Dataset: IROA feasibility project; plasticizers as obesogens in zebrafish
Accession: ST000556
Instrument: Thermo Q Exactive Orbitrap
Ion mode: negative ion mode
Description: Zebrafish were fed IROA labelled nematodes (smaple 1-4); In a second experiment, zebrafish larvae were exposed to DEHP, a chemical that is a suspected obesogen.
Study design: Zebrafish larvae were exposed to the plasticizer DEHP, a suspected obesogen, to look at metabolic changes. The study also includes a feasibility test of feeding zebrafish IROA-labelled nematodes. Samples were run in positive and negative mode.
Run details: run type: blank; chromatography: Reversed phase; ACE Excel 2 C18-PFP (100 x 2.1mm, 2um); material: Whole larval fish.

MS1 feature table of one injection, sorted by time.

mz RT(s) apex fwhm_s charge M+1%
300.049 377 1.4e5 3 - -
100.988 377 3.1e4 5 - -
153.065 377 2.6e4 3 - -
316.023 377 2.2e4 2 - -
204.980 377 1.9e4 5 - -
237.075 377 1.9e4 2 - -
132.030 377 1.3e5 87 - -
157.025 377 9.2e4 80 - -
169.088 377 8.5e4 3 - -
92.007 377 6.8e4 109 - -
282.069 377 4.5e4 2 - -
368.036 377 3.7e4 3 - -
228.051 377 2.9e4 3 - -
344.041 377 2.5e4 3 - -
132.995 377 2.3e4 6 - -
159.066 377 1.7e4 4 - -
138.031 377 1.1e5 88 - -
306.066 377 5.4e4 2 - -
232.059 377 2.9e4 3 - -
103.014 377 7.8e4 111 - -
160.025 377 3.9e4 57 - -
75.008 378 1.1e5 93 - -
146.010 378 6.4e4 54 - -
88.899 378 8.3e4 3 - -
115.015 378 4.1e4 93 - -
242.042 378 3.6e4 54 - -
231.956 378 2.8e4 44 - -
112.004 378 1.3e5 60 - -
139.015 378 7.3e4 65 - -
173.020 378 2.0e4 18 - -
118.015 379 1.4e5 92 - -
142.015 379 5.7e4 65 - -
104.035 379 1.8e4 14 - -
198.936 381 1.5e5 347 - -
187.035 381 6.0e4 53 - -
92.025 382 1.1e5 1 - -
89.010 382 7.5e4 9 - -
305.941 382 2.5e4 41 - -
89.075 383 7.7e4 1 - -
88.899 383 8.4e4 2 - -
88.965 383 7.9e4 12 - -
89.076 383 4.4e4 1 - -
88.902 383 4.3e4 3 - -
99.019 384 1.1e5 11 - -
272.052 384 1.7e4 4 - -
112.989 384 4.0e4 4 - -
127.999 385 3.3e4 2 - -
197.940 385 1.7e4 20 - -
92.025 385 1.2e5 6 1 8
144.030 386 7.4e4 69 - -
86.007 386 1.8e4 17 - -
89.075 386 8.7e4 3 - -
127.999 386 3.0e4 1 - -
89.077 387 3.3e4 2 - -
112.015 388 2.1e4 76 - -
189.052 388 2.0e4 12 - -
199.981 388 4.6e4 91 - -
112.989 389 4.1e4 2 - -
127.999 389 2.8e4 8 - -
199.036 389 2.0e4 21 - -
89.075 389 7.5e4 1 - -
226.047 389 2.3e4 58 - -
154.026 389 1.7e4 26 - -
102.019 390 1.0e5 73 - -
88.901 390 6.4e4 2 - -
261.951 390 2.1e4 67 - -
269.854 391 2.7e4 32 - -
89.076 391 5.9e4 1 - -
217.111 391 5.7e4 3 - -
308.915 391 2.1e4 30 - -
200.084 391 3.0e4 3 - -
87.008 391 8.1e4 112 - -
89.010 392 7.4e4 2 - -
112.989 393 3.5e4 2 - -
159.066 393 2.2e4 2 - -
196.036 393 2.0e4 49 - -
140.980 393 1.8e4 8 - -
89.075 394 6.4e4 5 - -
171.041 394 8.2e4 74 - -
88.899 394 6.3e4 4 - -
92.025 395 1.2e5 8 - -
96.009 395 8.5e4 81 - -
183.041 395 2.9e4 62 - -
74.024 395 2.2e4 70 - -
115.051 396 1.8e4 70 - -
127.015 396 5.9e4 104 - -
88.902 396 3.3e4 2 - -
100.988 397 1.7e4 9 - -
219.088 398 2.2e4 2 - -
92.025 398 1.2e5 2 - -
114.019 399 1.7e5 91 - -
168.041 399 4.5e4 75 - -
199.007 399 4.0e4 3 - -
165.030 399 1.8e4 2 - -
214.047 399 1.7e4 40 - -
153.030 399 7.1e4 69 - -
86.024 399 6.9e4 90 - -
166.025 399 1.8e4 26 - -
147.041 399 2.2e4 42 - -
92.025 400 1.2e5 8 - -
253.058 400 1.8e4 45 - -
222.096 400 1.6e5 2 1 12
229.111 400 3.0e4 2 - -
298.101 400 2.9e4 2 - -
89.075 401 7.6e4 1 - -
88.902 401 3.2e4 2 - -
92.007 401 7.5e4 26 - -
88.899 401 5.4e4 2 - -
159.041 401 3.4e4 63 - -
126.019 402 5.7e4 74 - -
186.052 402 2.3e4 12 - -
105.019 402 2.9e4 77 - -
89.075 402 6.1e4 1 - -
100.040 402 3.5e4 86 - -
145.026 402 3.2e4 71 - -
242.114 403 6.2e4 2 - -
88.899 403 4.3e4 2 - -
234.096 403 3.7e4 2 - -
187.061 404 4.5e4 4 - -
92.007 404 6.1e4 3 - -
101.035 404 2.1e4 53 - -
173.056 404 2.1e4 60 - -
255.048 405 2.0e4 2 - -
178.977 406 3.8e4 110 - -
88.965 406 5.4e4 11 - -
207.088 406 1.7e4 3 - -
242.114 407 1.3e5 2 - -
234.096 407 6.6e4 2 1 16
92.007 407 6.4e4 1 - -
135.020 407 2.9e4 69 - -
95.024 407 5.6e4 33 - -
225.038 408 1.8e4 3 - -
246.109 409 7.4e4 2 - -
89.075 409 5.7e4 2 - -
88.899 409 4.9e4 1 - -
238.091 409 2.1e4 2 - -
217.962 410 2.5e4 63 - -
88.901 410 2.0e4 6 - -
92.007 410 7.0e4 5 - -
155.991 410 4.6e4 97 - -
256.057 411 1.8e4 8 - -
272.124 412 4.9e4 2 - -
264.107 412 2.5e4 2 - -
198.051 412 3.1e4 72 - -
184.036 412 2.3e4 49 - -
242.114 413 1.8e5 2 - -
234.096 413 9.6e4 2 1 16
340.113 413 2.2e4 3 - -
98.036 413 2.0e4 86 - -
241.111 413 1.9e4 2 - -
222.096 413 1.4e5 2 1 17
95.025 413 5.2e4 5 - -
229.111 413 2.6e4 3 - -
298.101 414 2.9e4 2 - -
127.040 414 1.2e5 2 - -
83.050 414 1.7e4 2 - -
128.035 415 3.7e4 66 - -
210.052 415 2.7e4 59 - -
88.965 415 4.4e4 10 - -
136.015 415 1.7e4 6 - -
146.046 416 2.6e4 77 - -
185.057 416 2.2e4 51 - -
88.899 416 3.8e4 3 - -
170.057 416 3.0e4 65 - -
131.046 416 2.3e4 81 - -
200.068 416 1.7e4 22 - -
180.041 416 5.4e4 81 - -
157.051 416 1.7e4 3 - -
155.046 416 6.0e4 82 - -
112.989 416 4.6e4 25 - -
182.057 416 4.4e4 67 - -
98.024 417 1.4e5 98 1 6
107.025 417 1.2e5 93 - -
92.025 417 1.2e5 5 - -
99.019 417 1.2e5 71 - -
137.036 417 1.2e5 90 1 10
123.020 417 9.7e4 90 - -
129.031 417 8.7e4 88 - -
95.025 417 6.8e4 7 - -
92.007 417 6.7e4 23 - -
156.041 417 3.6e4 83 - -
117.030 417 2.0e4 54 - -
124.015 417 1.7e4 40 - -
111.020 417 1.4e5 101 - -
116.035 417 1.0e5 126 - -
89.075 417 5.5e4 1 - -
92.025 418 1.1e5 5 - -
88.901 418 3.5e4 1 - -
143.046 419 5.8e4 92 - -
124.028 421 3.5e4 88 - -
152.047 421 1.5e5 93 - -
88.899 421 3.2e4 2 - -
231.087 421 3.7e4 2 - -
112.040 422 2.1e4 80 - -
166.051 422 3.8e4 2 - -
139.051 422 4.2e4 76 - -
84.028 422 2.2e4 61 - -
167.032 422 8.2e4 2 - -
235.020 422 2.4e4 2 - -
213.038 423 3.3e4 2 - -
171.012 423 3.1e4 2 - -
229.003 423 2.6e4 2 - -
89.075 423 4.1e4 4 - -
264.107 423 2.2e4 4 - -
151.051 423 1.7e4 45 - -
272.124 424 5.1e4 4 - -
87.020 424 1.7e4 84 - -
88.965 424 4.0e4 4 - -
88.901 424 2.3e4 2 - -
209.068 425 1.8e4 47 - -
120.020 425 2.0e4 49 - -
129.056 425 1.5e5 2 1 6
197.043 425 4.1e4 2 - -
237.063 425 1.9e4 53 - -
199.007 426 2.7e4 20 - -
92.025 426 1.2e5 36 1 6
227.104 427 2.9e4 2 - -
171.067 427 1.8e4 2 - -
176.960 427 3.5e4 93 - -
185.045 427 2.7e4 2 - -
141.056 427 2.5e4 2 - -
217.108 427 1.9e4 2 - -
167.046 427 1.9e4 64 - -
88.966 428 3.3e4 4 - -
90.009 428 1.7e4 12 - -
209.009 428 2.2e4 2 - -
221.068 428 1.8e4 56 - -
288.120 429 1.1e5 2 - -
280.102 429 4.9e4 2 1 24
89.075 430 4.0e4 1 - -
88.899 430 2.9e4 3 - -
263.113 430 1.8e4 2 - -
121.041 430 4.5e4 83 - -
137.047 430 1.9e4 68 - -
108.020 431 1.0e5 97 - -
110.025 431 5.3e4 87 - -
231.087 431 4.0e4 2 - -
272.124 432 7.2e4 4 - -
157.062 432 2.0e4 68 - -
264.107 432 3.6e4 4 1 26
78.958 433 2.3e4 101 - -
181.992 433 1.8e4 5 - -
162.031 433 1.8e4 31 - -
125.036 433 1.7e5 105 - -
127.051 433 8.1e4 101 - -
110.036 433 7.0e4 103 - -
95.025 433 6.3e4 26 - -
91.030 433 2.8e4 55 - -
219.088 434 7.4e4 2 - -
89.075 435 2.9e4 1 - -
166.062 436 4.0e4 89 - -
201.077 437 3.3e4 4 - -
92.007 437 6.4e4 3 - -
226.928 437 2.5e4 57 - -
231.087 437 5.0e4 2 - -
160.842 438 3.9e4 80 - -
245.103 438 7.3e4 2 - -
143.071 439 1.4e5 2 1 8
255.048 439 2.0e4 2 - -
187.061 439 1.2e5 2 1 10
189.984 439 3.0e4 4 - -
157.051 439 2.1e4 3 - -
245.103 441 6.9e4 2 - -
176.046 441 2.6e4 55 - -
260.125 441 2.0e4 2 - -
288.120 441 2.2e4 3 - -
318.130 441 1.9e4 3 - -
127.996 441 1.9e4 45 - -
223.798 441 1.7e4 5 - -
180.923 442 3.2e4 13 - -
136.863 442 1.3e5 15 - -
127.897 442 1.7e4 7 - -
92.007 442 6.4e4 7 - -
138.860 442 1.8e4 8 - -
123.902 442 9.5e4 13 - -
122.036 443 1.7e5 94 - -
190.928 443 1.3e5 346 1 5
179.057 443 3.8e4 56 - -
182.921 443 2.2e4 15 - -
138.067 443 2.1e4 86 - -
172.097 443 2.0e4 2 - -
125.900 443 6.4e4 13 - -
120.057 443 4.1e4 92 - -
116.934 443 2.4e4 10 - -
114.936 444 4.5e4 11 - -
88.966 444 2.5e4 14 - -
202.991 444 2.2e4 2 - -
164.957 444 7.0e4 110 - -
199.061 446 2.6e4 3 - -
82.029 447 3.0e4 65 - -
128.959 447 1.8e4 53 - -
92.007 448 6.4e4 3 - -
176.952 448 1.9e4 52 - -
263.113 449 2.4e4 3 - -
310.930 449 6.1e4 58 - -
217.108 449 3.5e4 3 - -
146.939 450 1.2e5 121 - -
304.914 450 6.6e4 80 - -
92.007 450 7.0e4 2 - -
180.900 450 1.7e4 38 - -
102.949 450 1.8e4 61 - -
232.915 451 3.0e4 63 - -
203.092 451 2.1e4 4 - -
231.932 451 2.0e4 60 - -
166.924 451 6.0e4 82 - -
278.134 451 2.0e4 1 - -
244.130 452 2.5e4 2 - -
164.927 452 1.8e5 105 - -
92.007 452 7.3e4 6 - -
231.087 452 7.2e4 2 - -
238.931 452 1.9e4 47 - -
178.948 452 5.8e4 87 - -
214.082 452 5.3e4 2 - -
169.051 453 5.3e4 2 - -
225.038 453 2.6e4 2 - -
125.061 453 2.0e4 2 - -
130.966 453 1.7e4 35 - -
162.839 453 3.5e4 75 - -
286.152 454 3.7e4 2 - -
203.056 454 2.3e4 3 - -
172.097 455 5.3e4 2 - -
118.041 455 2.2e4 47 - -
372.902 456 2.0e4 43 - -
245.103 456 9.5e4 2 1 11
131.071 456 4.2e4 3 - -
175.959 456 8.6e4 90 - -
378.919 456 2.8e4 43 - -
263.113 456 3.1e4 2 - -
316.947 457 2.5e4 50 - -
88.966 457 1.9e4 2 - -
89.010 457 2.1e4 18 - -
275.150 457 2.1e4 3 - -
215.092 457 3.1e4 4 - -
180.973 458 1.6e5 90 - -
248.960 458 7.6e4 64 - -
270.145 458 4.8e4 2 - -
262.128 458 3.6e4 2 - -
197.963 458 2.2e4 11 - -
152.978 458 5.1e4 116 - -
342.076 458 6.9e4 3 - -
404.047 458 3.2e4 1 - -
130.051 458 1.7e4 59 - -
92.025 459 8.1e4 14 - -
291.079 459 3.9e4 3 - -
119.947 459 3.7e4 2 - -
130.041 459 3.0e4 84 - -
132.057 459 2.2e4 68 - -
92.928 459 2.1e4 49 - -
109.041 459 1.9e5 107 - -
264.059 459 1.7e5 3 - -
336.060 459 1.4e5 3 1 36
140.047 459 8.3e4 92 - -
97.040 459 7.4e4 97 - -
243.087 459 4.3e4 3 - -
187.061 459 4.2e4 6 - -
265.066 459 3.7e4 1 - -
154.062 459 3.2e4 84 - -
273.083 459 3.2e4 3 - -
326.060 459 2.2e4 1 - -
178.062 459 2.1e4 63 - -
304.077 459 1.9e4 1 - -
259.119 459 8.0e4 2 - -
334.079 459 4.9e4 3 - -
273.098 459 4.8e4 2 - -
133.014 459 4.5e4 2 - -
258.109 459 4.1e4 2 - -
210.973 459 3.7e4 2 - -
318.079 459 3.7e4 2 - -
672.302 459 3.5e4 2 - -
497.159 459 3.2e4 2 1 28
388.067 459 2.8e4 3 - -
259.082 459 2.8e4 2 - -
191.057 459 2.5e4 67 - -
75.030 459 2.5e4 1 - -
673.303 459 2.4e4 2 - -
440.191 459 2.4e4 2 - -
504.178 459 2.4e4 1 - -
287.114 459 2.3e4 2 - -
151.063 459 2.3e4 6 - -
228.082 459 1.9e4 3 - -
419.217 459 1.9e4 1 - -
161.082 459 1.8e4 2 - -
222.097 459 1.8e4 2 - -
137.024 459 1.8e4 1 - -
220.939 459 1.7e5 3 - -
136.051 459 1.3e5 88 - -
132.995 459 1.0e5 2 - -
511.198 459 9.2e4 2 1 42
181.014 459 8.9e4 2 - -
242.078 459 8.6e4 2 - -
326.096 459 8.4e4 2 - -
116.050 459 7.5e4 2 - -
89.024 459 4.5e4 110 - -
666.283 459 4.1e4 1 - -
117.019 459 3.6e4 3 - -
230.114 459 3.5e4 2 - -
185.082 459 3.3e4 2 - -
94.980 459 3.3e4 3 - -
271.072 459 3.2e4 3 - -
231.087 459 3.2e4 3 - -
